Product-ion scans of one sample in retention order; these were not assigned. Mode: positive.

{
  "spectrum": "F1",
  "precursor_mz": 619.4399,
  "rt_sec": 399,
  "mz_values": [619.4400, 540.0027],
  "intensity_values": [1.00, 0.01]
}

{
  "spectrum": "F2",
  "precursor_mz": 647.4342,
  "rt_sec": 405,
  "mz_values": [647.4343, 644.4154, 645.4509, 643.9106, 270.3167, 644.4864, 645.4024, 184.0728, 256.2352, 643.4427],
  "intensity_values": [1.00, 0.03, 0.03, 0.03, 0.02, 0.02, 0.01, 0.01, 0.01, 0.01]
}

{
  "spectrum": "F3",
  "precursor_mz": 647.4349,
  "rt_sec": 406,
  "mz_values": [647.4355, 643.9174, 644.4280, 645.4531, 419.2220, 301.0916, 177.1132, 319.1017, 270.3124, 257.2423],
  "intensity_values": [1.00, 0.06, 0.04, 0.03, 0.02, 0.01, 0.01, 0.01, 0.01, 0.01]
}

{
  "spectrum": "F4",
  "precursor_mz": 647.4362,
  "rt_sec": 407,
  "mz_values": [647.4368, 643.9152, 645.4490, 644.4197, 89.0608, 643.4202, 270.3140, 451.2146, 319.0999, 127.0348],
  "intensity_values": [1.00, 0.08, 0.06, 0.03, 0.02, 0.02, 0.01, 0.01, 0.01, 0.01]
}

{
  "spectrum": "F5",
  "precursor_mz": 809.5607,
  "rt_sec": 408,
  "mz_values": [809.5594, 807.5497, 806.5264, 805.6088, 805.4868, 807.5025, 806.5712, 805.5435, 355.2815, 507.2691],
  "intensity_values": [1.00, 0.02, 0.01, 0.01, 0.01, 0.01, 0.01, 0.01, 0.01, 0.01]
}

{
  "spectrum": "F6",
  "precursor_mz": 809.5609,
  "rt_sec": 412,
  "mz_values": [809.5594, 805.6070, 807.5501, 805.5297, 806.6093],
  "intensity_values": [1.00, 0.02, 0.01, 0.01, 0.01]
}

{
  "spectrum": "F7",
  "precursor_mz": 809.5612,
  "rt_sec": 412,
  "mz_values": [809.5601, 805.6027, 806.6053, 807.5446],
  "intensity_values": [1.00, 0.02, 0.01, 0.01]
}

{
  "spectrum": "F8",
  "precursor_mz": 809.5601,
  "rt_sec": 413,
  "mz_values": [809.5598, 805.6089, 806.6154, 807.5391, 807.6155],
  "intensity_values": [1.00, 0.02, 0.01, 0.01, 0.01]
}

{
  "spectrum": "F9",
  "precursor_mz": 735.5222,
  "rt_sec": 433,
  "mz_values": [735.5230, 733.4962, 733.4526, 89.0600, 732.5081],
  "intensity_values": [1.00, 0.02, 0.01, 0.01, 0.01]
}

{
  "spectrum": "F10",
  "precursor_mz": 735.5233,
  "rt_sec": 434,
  "mz_values": [735.5225, 733.4986, 732.5760, 732.4960],
  "intensity_values": [1.00, 0.02, 0.01, 0.01]
}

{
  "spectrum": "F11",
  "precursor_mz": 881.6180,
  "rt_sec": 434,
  "mz_values": [881.6178, 877.6627, 879.6089, 878.6709, 369.2969, 878.5740, 877.5637, 879.5443, 533.3636, 691.4346],
  "intensity_values": [1.00, 0.03, 0.03, 0.02, 0.01, 0.01, 0.01, 0.01, 0.01, 0.01]
}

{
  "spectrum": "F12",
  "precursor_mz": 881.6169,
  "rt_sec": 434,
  "mz_values": [881.6165, 879.5949, 89.0568, 878.6696, 878.5430, 877.5642, 877.6715, 877.6315, 537.3474, 861.5602],
  "intensity_values": [1.00, 0.02, 0.02, 0.01, 0.01, 0.01, 0.01, 0.01, 0.01, 0.01]
}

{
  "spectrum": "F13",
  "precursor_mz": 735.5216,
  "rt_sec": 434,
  "mz_values": [735.5231, 733.5151, 733.4455],
  "intensity_values": [1.00, 0.02, 0.01]
}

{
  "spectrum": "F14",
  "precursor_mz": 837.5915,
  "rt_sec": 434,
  "mz_values": [837.5906, 835.5793, 833.5088, 834.5411, 833.6424, 369.2862, 834.0414, 585.3869, 197.1031, 834.4684],
  "intensity_values": [1.00, 0.04, 0.01, 0.01, 0.01, 0.01, 0.01, 0.01, 0.01, 0.01]
}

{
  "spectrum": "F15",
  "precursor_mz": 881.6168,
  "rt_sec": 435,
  "mz_values": [881.6171, 879.5997, 877.6602, 879.5593, 878.4980, 877.5639, 823.5767, 878.5703, 877.5164, 878.6651],
  "intensity_values": [1.00, 0.02, 0.02, 0.01, 0.01, 0.01, 0.01, 0.01, 0.01, 0.01]
}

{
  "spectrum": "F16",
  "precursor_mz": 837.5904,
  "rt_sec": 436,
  "mz_values": [837.5895, 835.5703, 833.6380, 834.5352, 833.5121, 835.5056, 89.0593, 835.6762, 193.1224, 834.4633],
  "intensity_values": [1.00, 0.03, 0.02, 0.01, 0.01, 0.01, 0.01, 0.01, 0.01, 0.01]
}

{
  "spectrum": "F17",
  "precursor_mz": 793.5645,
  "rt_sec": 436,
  "mz_values": [793.5638, 791.5514, 790.0107, 789.5063, 790.4474, 789.6115, 790.6134, 735.5236, 297.2770, 435.3277],
  "intensity_values": [1.00, 0.04, 0.02, 0.02, 0.01, 0.01, 0.01, 0.01, 0.01, 0.01]
}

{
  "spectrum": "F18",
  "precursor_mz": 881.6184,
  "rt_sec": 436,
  "mz_values": [881.6171, 879.5962, 877.6787, 878.5972, 89.0596, 877.5440, 877.6234, 823.5660, 239.1550, 184.0833],
  "intensity_values": [1.00, 0.03, 0.01, 0.01, 0.01, 0.01, 0.01, 0.01, 0.01, 0.01]
}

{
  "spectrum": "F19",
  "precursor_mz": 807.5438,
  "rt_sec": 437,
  "mz_values": [807.5447, 805.5516, 184.0722, 804.5292, 803.6056, 551.3038, 284.2622, 805.0021, 803.5427, 133.0867],
  "intensity_values": [1.00, 0.03, 0.02, 0.02, 0.01, 0.01, 0.01, 0.01, 0.01, 0.01]
}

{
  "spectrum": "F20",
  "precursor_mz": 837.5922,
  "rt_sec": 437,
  "mz_values": [837.5905, 835.5692, 833.5536, 834.5620, 833.6481, 833.4825, 834.5036, 835.0659, 835.1750, 835.4756],
  "intensity_values": [1.00, 0.03, 0.01, 0.01, 0.01, 0.01, 0.01, 0.01, 0.01, 0.01]
}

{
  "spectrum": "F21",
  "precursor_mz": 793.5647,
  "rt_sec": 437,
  "mz_values": [793.5646, 791.5519, 789.4966, 790.0189, 789.6168, 790.5211, 311.2941, 790.4394, 735.5353, 221.1393],
  "intensity_values": [1.00, 0.02, 0.01, 0.01, 0.01, 0.01, 0.01, 0.01, 0.01, 0.01]
}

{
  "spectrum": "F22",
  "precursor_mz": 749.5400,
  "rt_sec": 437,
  "mz_values": [749.5391, 747.5226, 745.9851, 746.4817, 745.5060, 297.2818, 746.5914, 745.4200, 549.3716, 745.5886],
  "intensity_values": [1.00, 0.07, 0.04, 0.02, 0.02, 0.01, 0.01, 0.01, 0.01, 0.01]
}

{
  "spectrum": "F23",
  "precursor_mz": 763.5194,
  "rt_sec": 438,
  "mz_values": [763.5186, 761.5322, 283.2617, 507.2822, 760.5549, 759.5678, 760.5087, 133.0855, 284.2628, 759.5142],
  "intensity_values": [1.00, 0.02, 0.01, 0.01, 0.01, 0.01, 0.01, 0.01, 0.01, 0.01]
}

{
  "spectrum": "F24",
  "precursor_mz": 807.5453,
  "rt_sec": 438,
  "mz_values": [807.5432, 805.5463, 184.0717, 804.4966, 804.5311, 284.2634, 283.2619, 803.5429, 551.3076, 805.0232],
  "intensity_values": [1.00, 0.04, 0.03, 0.02, 0.02, 0.01, 0.01, 0.01, 0.01, 0.01]
}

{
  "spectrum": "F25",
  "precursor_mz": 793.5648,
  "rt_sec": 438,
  "mz_values": [793.5648, 791.5458, 791.4982, 790.5024, 789.5344, 790.0126, 790.4380, 789.6191, 789.4276, 790.6240],
  "intensity_values": [1.00, 0.02, 0.02, 0.02, 0.01, 0.01, 0.01, 0.01, 0.01, 0.01]
}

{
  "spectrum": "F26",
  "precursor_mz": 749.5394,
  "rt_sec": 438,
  "mz_values": [749.5388, 747.5250, 746.4801, 745.9843, 745.4928, 746.9871, 746.4157, 746.5914],
  "intensity_values": [1.00, 0.03, 0.02, 0.01, 0.01, 0.01, 0.01, 0.01]
}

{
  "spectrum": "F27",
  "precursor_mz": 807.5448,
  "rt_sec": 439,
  "mz_values": [807.5455, 805.5595, 184.0739, 804.5213, 283.2625, 805.0134, 803.5529, 551.3051, 285.2754, 804.5696],
  "intensity_values": [1.00, 0.04, 0.02, 0.02, 0.02, 0.02, 0.02, 0.01, 0.01, 0.01]
}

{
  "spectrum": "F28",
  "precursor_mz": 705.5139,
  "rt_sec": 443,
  "mz_values": [705.5129, 311.2938, 703.4473, 703.4974, 312.3019, 702.4567, 703.1114, 703.7829, 701.9534, 177.1126],
  "intensity_values": [1.00, 0.06, 0.04, 0.03, 0.03, 0.02, 0.02, 0.02, 0.01, 0.01]
}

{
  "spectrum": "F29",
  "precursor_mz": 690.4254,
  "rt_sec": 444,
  "mz_values": [690.4218, 311.2928, 688.7698, 688.4340, 312.2961, 687.4590, 686.9518, 133.0836, 89.0590, 287.1665],
  "intensity_values": [1.00, 0.49, 0.20, 0.18, 0.15, 0.14, 0.13, 0.13, 0.12, 0.04]
}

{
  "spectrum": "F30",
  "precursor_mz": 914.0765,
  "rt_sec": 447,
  "mz_values": [914.0715, 311.2935, 911.0886, 911.5947, 312.2985, 912.0952, 909.6478, 910.6509, 133.0846, 89.0606],
  "intensity_values": [1.00, 0.27, 0.12, 0.11, 0.07, 0.07, 0.04, 0.04, 0.03, 0.02]
}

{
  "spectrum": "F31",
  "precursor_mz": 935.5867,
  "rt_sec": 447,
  "mz_values": [935.5826, 311.2942, 933.6053, 933.1041, 312.2976, 931.6146, 89.0591, 177.1139, 133.0853, 443.3775],
  "intensity_values": [1.00, 0.21, 0.11, 0.09, 0.05, 0.02, 0.02, 0.02, 0.02, 0.02]
}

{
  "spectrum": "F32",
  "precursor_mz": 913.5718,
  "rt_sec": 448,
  "mz_values": [913.5708, 311.2942, 911.5955, 911.0926, 909.6375, 312.2985, 89.0605, 910.6377, 133.0859, 910.5959],
  "intensity_values": [1.00, 0.17, 0.17, 0.16, 0.05, 0.04, 0.03, 0.02, 0.02, 0.02]
}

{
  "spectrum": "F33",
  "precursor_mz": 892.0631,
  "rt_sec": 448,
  "mz_values": [892.0599, 311.2938, 889.0800, 889.5772, 890.0804, 312.3007, 133.0872, 177.1117, 89.0606, 221.1362],
  "intensity_values": [1.00, 0.29, 0.13, 0.11, 0.08, 0.07, 0.04, 0.03, 0.03, 0.02]
}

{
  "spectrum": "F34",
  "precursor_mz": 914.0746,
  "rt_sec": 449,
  "mz_values": [914.0723, 311.2951, 911.0870, 911.5955, 912.0919, 312.2988, 910.6424, 133.0847, 909.6437, 89.0604],
  "intensity_values": [1.00, 0.26, 0.14, 0.13, 0.08, 0.08, 0.05, 0.04, 0.04, 0.03]
}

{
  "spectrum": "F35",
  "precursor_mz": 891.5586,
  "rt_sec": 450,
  "mz_values": [891.5572, 311.2950, 889.5821, 889.0836, 312.2995, 89.0596, 177.1106, 133.0852, 858.5456, 888.5583],
  "intensity_values": [1.00, 0.21, 0.14, 0.08, 0.05, 0.03, 0.02, 0.01, 0.01, 0.01]
}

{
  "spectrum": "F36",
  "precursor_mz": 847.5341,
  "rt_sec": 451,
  "mz_values": [847.5320, 311.2946, 845.0541, 845.5568, 312.2980, 177.1104, 133.0851, 89.0604, 221.1378, 836.5349],
  "intensity_values": [1.00, 0.22, 0.17, 0.15, 0.06, 0.02, 0.02, 0.02, 0.01, 0.01]
}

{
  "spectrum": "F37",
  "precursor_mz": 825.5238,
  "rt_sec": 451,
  "mz_values": [825.5184, 311.2943, 823.5394, 823.0412, 312.2971, 133.0870, 821.5872, 89.0607, 822.5804, 313.3003],
  "intensity_values": [1.00, 0.34, 0.14, 0.13, 0.08, 0.05, 0.04, 0.03, 0.03, 0.02]
}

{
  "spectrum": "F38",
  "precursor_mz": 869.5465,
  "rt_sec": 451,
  "mz_values": [869.5453, 311.2957, 867.5687, 867.0635, 312.2982, 865.6128, 866.6218, 133.0848, 89.0586, 859.0546],
  "intensity_values": [1.00, 0.23, 0.14, 0.14, 0.06, 0.04, 0.03, 0.03, 0.02, 0.02]
}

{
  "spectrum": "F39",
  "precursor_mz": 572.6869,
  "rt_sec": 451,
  "mz_values": [572.6838, 569.4005, 311.2950, 570.4033, 569.8748, 89.0590, 312.2985, 133.0868, 177.1134, 188.1046],
  "intensity_values": [1.00, 0.67, 0.55, 0.47, 0.26, 0.15, 0.14, 0.10, 0.06, 0.05]
}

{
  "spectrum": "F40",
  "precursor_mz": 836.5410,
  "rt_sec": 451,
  "mz_values": [311.2943, 312.2977, 833.5139, 133.0851, 833.5583, 834.0074, 834.5106, 834.5695, 833.0103, 177.1109],
  "intensity_values": [1.00, 0.24, 0.15, 0.14, 0.14, 0.11, 0.09, 0.09, 0.06, 0.06]
}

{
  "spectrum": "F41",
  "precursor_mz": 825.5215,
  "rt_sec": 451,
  "mz_values": [825.5189, 311.2942, 823.5428, 823.0399, 312.2975, 821.5807, 822.5607, 133.0859, 177.1114, 221.1378],
  "intensity_values": [1.00, 0.24, 0.18, 0.17, 0.05, 0.03, 0.02, 0.02, 0.02, 0.02]
}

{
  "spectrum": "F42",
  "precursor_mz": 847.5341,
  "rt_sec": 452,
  "mz_values": [847.5312, 311.2954, 845.5574, 845.0538, 312.2973, 133.0867, 89.0598, 814.5215, 177.1117, 87.0442],
  "intensity_values": [1.00, 0.30, 0.16, 0.13, 0.06, 0.03, 0.03, 0.02, 0.02, 0.01]
}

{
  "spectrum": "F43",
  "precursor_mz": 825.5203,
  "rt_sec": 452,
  "mz_values": [825.5182, 311.2948, 823.5442, 823.0423, 312.2991, 821.5620, 221.1365, 821.5933, 822.5658, 177.1115],
  "intensity_values": [1.00, 0.27, 0.14, 0.14, 0.07, 0.03, 0.03, 0.02, 0.02, 0.02]
}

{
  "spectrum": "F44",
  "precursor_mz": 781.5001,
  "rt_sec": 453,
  "mz_values": [781.4926, 311.2943, 779.5186, 779.0144, 312.2972, 221.1381, 89.0601, 133.0847, 777.5654, 177.1141],
  "intensity_values": [1.00, 0.40, 0.13, 0.10, 0.07, 0.05, 0.04, 0.04, 0.04, 0.03]
}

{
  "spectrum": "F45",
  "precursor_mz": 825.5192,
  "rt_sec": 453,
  "mz_values": [825.5186, 311.2953, 823.0383, 823.5416, 312.2970, 821.5605, 822.5592, 89.0594, 177.1112, 815.0240],
  "intensity_values": [1.00, 0.23, 0.17, 0.14, 0.06, 0.05, 0.04, 0.03, 0.02, 0.01]
}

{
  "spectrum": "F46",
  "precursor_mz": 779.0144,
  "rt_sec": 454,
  "mz_values": [311.2948, 779.0150, 312.2967, 133.0867, 89.0610, 177.1096, 221.1381, 775.5502, 776.5572, 243.1508],
  "intensity_values": [1.00, 0.32, 0.22, 0.15, 0.07, 0.06, 0.05, 0.05, 0.04, 0.03]
}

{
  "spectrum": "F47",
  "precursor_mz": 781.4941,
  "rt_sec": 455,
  "mz_values": [781.4933, 311.2948, 779.5134, 779.0148, 312.2968, 777.5427, 778.5587, 133.0870, 177.1120, 89.0607],
  "intensity_values": [1.00, 0.25, 0.13, 0.12, 0.04, 0.04, 0.03, 0.02, 0.02, 0.02]
}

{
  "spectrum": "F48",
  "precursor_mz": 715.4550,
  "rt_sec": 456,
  "mz_values": [715.4545, 311.2945, 712.9751, 713.4791, 312.2980, 133.0857, 177.1125, 704.4658, 89.0604, 712.4403],
  "intensity_values": [1.00, 0.25, 0.13, 0.11, 0.06, 0.05, 0.02, 0.02, 0.02, 0.01]
}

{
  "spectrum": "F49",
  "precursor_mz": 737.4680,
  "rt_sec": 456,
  "mz_values": [737.4662, 311.2942, 734.9876, 735.4890, 312.2982, 133.0846, 734.5300, 177.1115, 733.5043, 89.0599],
  "intensity_values": [1.00, 0.31, 0.16, 0.10, 0.08, 0.03, 0.03, 0.03, 0.02, 0.02]
}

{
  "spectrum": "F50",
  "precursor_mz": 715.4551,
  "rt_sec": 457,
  "mz_values": [715.4539, 311.2950, 712.9777, 713.4777, 312.2981, 177.1122, 133.0852, 221.1354, 89.0585, 704.4619],
  "intensity_values": [1.00, 0.24, 0.14, 0.14, 0.05, 0.03, 0.03, 0.02, 0.02, 0.02]
}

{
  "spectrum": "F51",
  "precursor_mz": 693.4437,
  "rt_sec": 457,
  "mz_values": [693.4401, 311.2941, 691.4662, 690.9615, 312.2977, 133.0837, 690.4968, 221.1382, 689.4954, 177.1136],
  "intensity_values": [1.00, 0.29, 0.11, 0.08, 0.06, 0.04, 0.03, 0.03, 0.03, 0.02]
}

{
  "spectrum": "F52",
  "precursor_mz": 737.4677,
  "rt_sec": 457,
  "mz_values": [737.4670, 311.2943, 734.9898, 735.4952, 312.2985, 733.5140, 734.5199, 89.0591, 177.1143, 133.0854],
  "intensity_values": [1.00, 0.26, 0.14, 0.11, 0.04, 0.04, 0.03, 0.03, 0.03, 0.03]
}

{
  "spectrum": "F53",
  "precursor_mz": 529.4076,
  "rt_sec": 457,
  "mz_values": [529.4065, 527.3920, 526.3597, 89.0589, 133.0865, 526.8449, 520.8615, 311.2954, 245.1386, 509.3858],
  "intensity_values": [1.00, 0.02, 0.02, 0.01, 0.01, 0.01, 0.01, 0.01, 0.01, 0.01]
}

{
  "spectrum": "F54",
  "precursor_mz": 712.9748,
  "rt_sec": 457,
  "mz_values": [311.2947, 712.9749, 312.2987, 89.0594, 133.0842, 177.1111, 221.1368, 709.4474, 711.4518, 704.9656],
  "intensity_values": [1.00, 0.32, 0.20, 0.17, 0.11, 0.10, 0.06, 0.06, 0.04, 0.04]
}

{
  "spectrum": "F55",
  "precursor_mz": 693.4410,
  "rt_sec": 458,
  "mz_values": [693.4391, 311.2942, 690.9612, 691.4632, 312.2970, 690.4822, 133.0856, 682.4472, 89.0611, 177.1139],
  "intensity_values": [1.00, 0.25, 0.13, 0.11, 0.05, 0.03, 0.03, 0.02, 0.02, 0.02]
}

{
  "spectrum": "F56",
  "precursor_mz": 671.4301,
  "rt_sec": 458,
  "mz_values": [671.4268, 311.2956, 668.9527, 312.2957, 669.4538, 133.0845, 177.1126, 89.0606, 221.1371, 661.4446],
  "intensity_values": [1.00, 0.33, 0.08, 0.08, 0.08, 0.06, 0.03, 0.03, 0.02, 0.01]
}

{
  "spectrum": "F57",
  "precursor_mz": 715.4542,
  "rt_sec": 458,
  "mz_values": [715.4529, 311.2948, 712.9747, 713.4755, 312.2965, 89.0583, 133.0858, 712.4635, 704.4606, 704.9641],
  "intensity_values": [1.00, 0.23, 0.10, 0.09, 0.05, 0.02, 0.02, 0.01, 0.01, 0.01]
}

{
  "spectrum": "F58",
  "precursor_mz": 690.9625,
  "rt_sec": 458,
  "mz_values": [311.2939, 690.9602, 312.3013, 687.4969, 687.4629, 177.1132, 89.0584, 688.4967, 133.0842, 682.9414],
  "intensity_values": [1.00, 0.27, 0.24, 0.10, 0.10, 0.09, 0.09, 0.07, 0.06, 0.05]
}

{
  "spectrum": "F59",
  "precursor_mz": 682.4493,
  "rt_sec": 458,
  "mz_values": [311.2933, 312.2953, 679.4152, 679.9285, 177.1124, 89.0606, 679.4542, 680.4418, 133.0866, 210.1141],
  "intensity_values": [1.00, 0.30, 0.16, 0.15, 0.12, 0.11, 0.10, 0.10, 0.09, 0.09]
}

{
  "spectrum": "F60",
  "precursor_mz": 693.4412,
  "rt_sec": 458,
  "mz_values": [693.4397, 311.2932, 691.4652, 312.2956, 690.9577, 89.0614, 690.5029, 133.0839, 177.1117, 689.4963],
  "intensity_values": [1.00, 0.25, 0.10, 0.08, 0.08, 0.03, 0.03, 0.02, 0.02, 0.01]
}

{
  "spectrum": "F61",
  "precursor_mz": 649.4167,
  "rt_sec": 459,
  "mz_values": [649.4149, 311.2940, 646.9327, 647.4359, 312.2978, 646.4634, 177.1096, 89.0584, 133.0842, 645.4936],
  "intensity_values": [1.00, 0.28, 0.09, 0.09, 0.06, 0.05, 0.04, 0.04, 0.03, 0.02]
}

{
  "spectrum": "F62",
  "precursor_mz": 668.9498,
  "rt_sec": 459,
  "mz_values": [311.2936, 668.9476, 312.2992, 133.0860, 665.4414, 666.4290, 667.4406, 89.0613, 221.1393, 660.4348],
  "intensity_values": [1.00, 0.32, 0.23, 0.11, 0.10, 0.10, 0.08, 0.07, 0.06, 0.06]
}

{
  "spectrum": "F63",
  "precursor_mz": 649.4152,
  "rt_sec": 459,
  "mz_values": [649.4146, 311.2953, 647.4393, 646.9388, 312.2993, 646.4662, 133.0847, 89.0605, 177.1125, 638.4251],
  "intensity_values": [1.00, 0.19, 0.10, 0.09, 0.05, 0.04, 0.03, 0.02, 0.02, 0.01]
}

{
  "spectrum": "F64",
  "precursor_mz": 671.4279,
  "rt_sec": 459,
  "mz_values": [671.4272, 311.2941, 669.4532, 668.9471, 312.2973, 89.0600, 133.0833, 660.4417, 177.1125, 660.9412],
  "intensity_values": [1.00, 0.26, 0.08, 0.07, 0.06, 0.03, 0.03, 0.02, 0.02, 0.02]
}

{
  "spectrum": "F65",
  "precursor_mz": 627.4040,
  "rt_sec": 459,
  "mz_values": [627.4021, 311.2940, 312.2967, 625.4249, 624.0319, 624.9225, 177.1136, 439.3522, 89.0608, 221.1385],
  "intensity_values": [1.00, 0.27, 0.09, 0.06, 0.06, 0.06, 0.03, 0.03, 0.03, 0.03]
}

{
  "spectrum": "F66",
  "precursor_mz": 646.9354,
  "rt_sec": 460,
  "mz_values": [311.2943, 646.9362, 312.2970, 177.1132, 89.0596, 133.0840, 643.4611, 644.4794, 175.1307, 638.4250],
  "intensity_values": [1.00, 0.36, 0.21, 0.14, 0.10, 0.10, 0.10, 0.08, 0.06, 0.06]
}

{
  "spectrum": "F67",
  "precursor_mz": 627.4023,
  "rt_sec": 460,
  "mz_values": [627.4008, 311.2950, 625.4259, 624.9219, 312.2975, 624.0391, 177.1108, 89.0593, 133.0874, 439.3564],
  "intensity_values": [1.00, 0.21, 0.07, 0.07, 0.05, 0.04, 0.03, 0.03, 0.03, 0.02]
}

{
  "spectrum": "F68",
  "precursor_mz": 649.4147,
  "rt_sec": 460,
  "mz_values": [649.4152, 311.2951, 646.9360, 647.4414, 312.2976, 646.4744, 133.0854, 89.0595, 117.0905, 177.1134],
  "intensity_values": [1.00, 0.27, 0.08, 0.07, 0.06, 0.03, 0.03, 0.03, 0.02, 0.02]
}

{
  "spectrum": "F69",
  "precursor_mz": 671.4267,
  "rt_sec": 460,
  "mz_values": [671.4278, 311.2957, 669.4479, 668.9520, 312.2971, 177.1156, 660.9424, 89.0602, 133.0874, 660.4382],
  "intensity_values": [1.00, 0.18, 0.10, 0.08, 0.07, 0.03, 0.03, 0.03, 0.02, 0.02]
}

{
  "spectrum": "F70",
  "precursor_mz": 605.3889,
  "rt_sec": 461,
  "mz_values": [605.3883, 311.2943, 603.4186, 602.9122, 602.4272, 312.2965, 133.0879, 177.1130, 594.4008, 89.0586],
  "intensity_values": [1.00, 0.25, 0.06, 0.06, 0.04, 0.04, 0.02, 0.02, 0.02, 0.02]
}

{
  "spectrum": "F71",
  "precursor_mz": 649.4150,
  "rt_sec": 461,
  "mz_values": [649.4137, 311.2960, 646.9381, 647.4250, 312.2993, 646.4898, 89.0598, 133.0878, 645.4602, 646.3893],
  "intensity_values": [1.00, 0.19, 0.09, 0.07, 0.06, 0.05, 0.03, 0.03, 0.02, 0.02]
}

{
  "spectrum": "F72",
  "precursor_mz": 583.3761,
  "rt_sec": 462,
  "mz_values": [583.3763, 311.2941, 312.2982, 89.0595, 133.0845, 580.8937, 581.3985, 177.1103, 569.3253, 313.2997],
  "intensity_values": [1.00, 0.25, 0.08, 0.06, 0.04, 0.03, 0.03, 0.03, 0.02, 0.01]
}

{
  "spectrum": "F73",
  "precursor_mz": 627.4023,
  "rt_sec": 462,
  "mz_values": [627.4014, 311.2951, 624.9283, 625.4291, 312.2994, 624.0284, 177.1128, 616.9027, 624.4185, 616.4032],
  "intensity_values": [1.00, 0.14, 0.06, 0.05, 0.04, 0.04, 0.02, 0.02, 0.02, 0.02]
}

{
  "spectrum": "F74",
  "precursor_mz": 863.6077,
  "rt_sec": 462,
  "mz_values": [863.6055, 860.6558, 861.5637, 859.5840, 859.5394, 861.6662, 862.0327, 860.5356, 159.0999, 141.0822],
  "intensity_values": [1.00, 0.04, 0.03, 0.02, 0.02, 0.02, 0.01, 0.01, 0.01, 0.01]
}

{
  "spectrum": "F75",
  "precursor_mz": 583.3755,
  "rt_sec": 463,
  "mz_values": [583.3745, 311.2943, 581.4028, 312.2971, 177.1125, 133.0842, 89.0607, 580.8951, 572.3867, 276.1551],
  "intensity_values": [1.00, 0.17, 0.05, 0.04, 0.03, 0.03, 0.02, 0.02, 0.01, 0.01]
}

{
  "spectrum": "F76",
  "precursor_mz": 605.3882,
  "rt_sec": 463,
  "mz_values": [605.3891, 311.2949, 603.4117, 602.4689, 133.0858, 89.0603, 312.2995, 602.9023, 602.4330, 595.3994],
  "intensity_values": [1.00, 0.18, 0.07, 0.04, 0.04, 0.04, 0.04, 0.03, 0.03, 0.02]
}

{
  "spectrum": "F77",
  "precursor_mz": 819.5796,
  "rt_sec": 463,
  "mz_values": [819.5809, 817.5627, 818.0102, 816.6359, 311.2910, 815.5260, 817.6586, 125.0828, 815.5891, 816.5700],
  "intensity_values": [1.00, 0.06, 0.02, 0.02, 0.02, 0.01, 0.01, 0.01, 0.01, 0.01]
}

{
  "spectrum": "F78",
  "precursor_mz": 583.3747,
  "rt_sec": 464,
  "mz_values": [583.3735, 311.2946, 312.2995, 581.3957, 580.8964, 133.0856, 89.0604, 572.8846, 232.1289, 177.1061],
  "intensity_values": [1.00, 0.18, 0.05, 0.04, 0.03, 0.03, 0.02, 0.02, 0.02, 0.01]
}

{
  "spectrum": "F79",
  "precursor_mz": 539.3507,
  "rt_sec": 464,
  "mz_values": [539.3492, 311.2940, 312.2973, 133.0833, 89.0577, 177.1098, 537.3723, 155.0975, 387.2739, 311.2448],
  "intensity_values": [1.00, 0.23, 0.07, 0.05, 0.05, 0.05, 0.03, 0.03, 0.02, 0.02]
}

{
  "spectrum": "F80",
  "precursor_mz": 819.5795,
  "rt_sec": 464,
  "mz_values": [819.5788, 817.5610, 816.5508, 816.6439, 815.5701, 184.0755, 815.5167, 818.0068, 207.1386, 155.1095],
  "intensity_values": [1.00, 0.07, 0.03, 0.02, 0.02, 0.02, 0.02, 0.02, 0.01, 0.01]
}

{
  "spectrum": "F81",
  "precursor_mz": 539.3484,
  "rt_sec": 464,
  "mz_values": [539.3482, 311.2936, 312.2976, 133.0854, 537.3704, 89.0599, 536.8665, 177.1116, 313.3015, 528.3577],
  "intensity_values": [1.00, 0.20, 0.04, 0.03, 0.03, 0.03, 0.01, 0.01, 0.01, 0.01]
}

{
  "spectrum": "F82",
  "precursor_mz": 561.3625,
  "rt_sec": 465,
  "mz_values": [561.3623, 311.2940, 559.3986, 312.2971, 89.0605, 177.1143, 558.3900, 133.0848, 550.8790, 99.1172],
  "intensity_values": [1.00, 0.15, 0.06, 0.05, 0.04, 0.04, 0.02, 0.02, 0.02, 0.01]
}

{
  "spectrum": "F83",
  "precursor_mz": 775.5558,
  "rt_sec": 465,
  "mz_values": [775.5543, 773.5391, 772.6074, 773.4825, 773.9852, 771.5994, 772.5296, 772.4804, 773.9213, 719.5090],
  "intensity_values": [1.00, 0.04, 0.03, 0.02, 0.02, 0.02, 0.02, 0.01, 0.01, 0.01]
}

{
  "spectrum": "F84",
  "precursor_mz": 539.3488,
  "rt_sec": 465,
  "mz_values": [539.3485, 311.2938, 312.2988, 537.3667, 133.0837, 89.0609, 199.1273, 85.1064, 313.2912, 199.0913],
  "intensity_values": [1.00, 0.18, 0.06, 0.03, 0.02, 0.02, 0.01, 0.01, 0.01, 0.01]
}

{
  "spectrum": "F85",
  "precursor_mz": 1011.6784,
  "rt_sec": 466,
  "mz_values": [1011.6801, 1007.7265, 311.2922, 1009.6479, 1007.6736, 1008.7247, 312.2991, 1007.5817, 133.0822, 471.3575],
  "intensity_values": [1.00, 0.04, 0.04, 0.03, 0.02, 0.02, 0.02, 0.01, 0.01, 0.01]
}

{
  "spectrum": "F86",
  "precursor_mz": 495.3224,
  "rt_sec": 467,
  "mz_values": [495.3225, 311.2964, 312.3014, 89.0583, 177.1130, 133.0848, 453.3353, 493.3434, 493.3216, 493.3841],
  "intensity_values": [1.00, 0.16, 0.05, 0.04, 0.03, 0.03, 0.03, 0.03, 0.03, 0.02]
}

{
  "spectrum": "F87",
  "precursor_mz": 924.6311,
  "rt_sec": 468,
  "mz_values": [924.6308, 921.6095, 922.6238, 639.3592, 920.6736, 311.2955],
  "intensity_values": [1.00, 0.08, 0.03, 0.02, 0.02, 0.01]
}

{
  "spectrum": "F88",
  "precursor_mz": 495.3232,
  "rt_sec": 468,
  "mz_values": [495.3233, 311.2939, 493.3517, 89.0608, 312.3009, 133.0845, 492.3432, 346.1415, 486.5656, 81.0687],
  "intensity_values": [1.00, 0.17, 0.07, 0.05, 0.04, 0.04, 0.02, 0.02, 0.02, 0.02]
}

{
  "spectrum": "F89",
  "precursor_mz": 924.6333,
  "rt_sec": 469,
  "mz_values": [924.6323, 921.6356, 922.6369, 639.3640, 312.2914, 311.2944, 920.6135],
  "intensity_values": [1.00, 0.04, 0.03, 0.02, 0.01, 0.01, 0.01]
}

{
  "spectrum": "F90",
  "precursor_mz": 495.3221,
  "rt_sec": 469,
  "mz_values": [495.3227, 311.2921, 493.3446, 453.3331, 125.0985, 312.2971, 454.3305, 267.2654, 155.1064, 377.2967],
  "intensity_values": [1.00, 0.16, 0.09, 0.03, 0.03, 0.03, 0.03, 0.02, 0.02, 0.02]
}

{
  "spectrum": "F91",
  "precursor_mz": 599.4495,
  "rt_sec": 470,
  "mz_values": [599.4510, 597.7131, 597.4305, 597.3925, 596.4863, 596.3908, 249.1923, 195.1238, 522.3578, 283.2586],
  "intensity_values": [1.00, 0.07, 0.06, 0.04, 0.04, 0.04, 0.02, 0.02, 0.02, 0.02]
}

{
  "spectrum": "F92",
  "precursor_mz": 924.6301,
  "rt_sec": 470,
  "mz_values": [924.6311, 921.6240, 922.6171, 639.3587, 920.6646, 922.6964],
  "intensity_values": [1.00, 0.04, 0.04, 0.03, 0.01, 0.01]
}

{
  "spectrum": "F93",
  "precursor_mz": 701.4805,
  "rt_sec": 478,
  "mz_values": [701.4824, 311.2927, 698.5388, 699.5494, 699.5055, 312.2959, 698.4584, 698.9716, 89.0585, 420.2202],
  "intensity_values": [1.00, 0.17, 0.08, 0.06, 0.05, 0.03, 0.02, 0.02, 0.01, 0.01]
}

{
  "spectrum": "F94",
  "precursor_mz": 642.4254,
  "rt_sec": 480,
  "mz_values": [642.4255, 640.4485, 639.4503, 639.9444, 640.7347, 317.1711, 640.5370, 631.9573, 312.2993, 254.1438],
  "intensity_values": [1.00, 0.10, 0.09, 0.07, 0.05, 0.04, 0.04, 0.03, 0.03, 0.03]
}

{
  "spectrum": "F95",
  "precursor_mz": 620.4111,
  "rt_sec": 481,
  "mz_values": [620.4110, 540.0045, 558.0159, 413.9756, 245.9359, 331.9536, 475.9926, 477.9871, 393.9706, 455.9879],
  "intensity_values": [1.00, 0.97, 0.41, 0.31, 0.31, 0.31, 0.30, 0.29, 0.28, 0.28]
}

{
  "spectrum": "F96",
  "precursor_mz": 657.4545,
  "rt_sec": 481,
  "mz_values": [657.4559, 655.4691, 654.4297, 277.2640, 543.3785, 311.2983, 654.4789, 245.1515, 655.3954, 365.3158],
  "intensity_values": [1.00, 0.09, 0.04, 0.04, 0.03, 0.03, 0.03, 0.03, 0.03, 0.02]
}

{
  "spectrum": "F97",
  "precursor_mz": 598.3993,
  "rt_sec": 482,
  "mz_values": [598.3983, 596.4224, 595.9200, 177.1111, 133.0865, 596.7130, 89.0591, 595.4194, 579.4374, 254.1358],
  "intensity_values": [1.00, 0.05, 0.05, 0.04, 0.04, 0.03, 0.03, 0.02, 0.02, 0.02]
}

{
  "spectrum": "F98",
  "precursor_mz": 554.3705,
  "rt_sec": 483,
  "mz_values": [554.3716, 551.3921, 133.0831, 417.2421, 551.8903, 543.3887, 552.6812, 552.3615, 89.0601, 399.2997],
  "intensity_values": [1.00, 0.07, 0.05, 0.04, 0.03, 0.03, 0.03, 0.02, 0.02, 0.02]
}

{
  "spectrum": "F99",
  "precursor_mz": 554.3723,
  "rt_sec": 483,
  "mz_values": [554.3721, 133.0849, 89.0596, 552.3892, 552.6867, 551.3826, 543.8839, 177.1113, 551.8975, 166.0899],
  "intensity_values": [1.00, 0.04, 0.04, 0.04, 0.04, 0.03, 0.03, 0.02, 0.02, 0.02]
}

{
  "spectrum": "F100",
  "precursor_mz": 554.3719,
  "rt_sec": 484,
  "mz_values": [554.3710, 551.3903, 543.8845, 551.8958, 552.3903, 177.1113, 552.4443, 552.6786, 551.4274, 254.1407],
  "intensity_values": [1.00, 0.03, 0.03, 0.03, 0.02, 0.02, 0.02, 0.02, 0.02, 0.02]
}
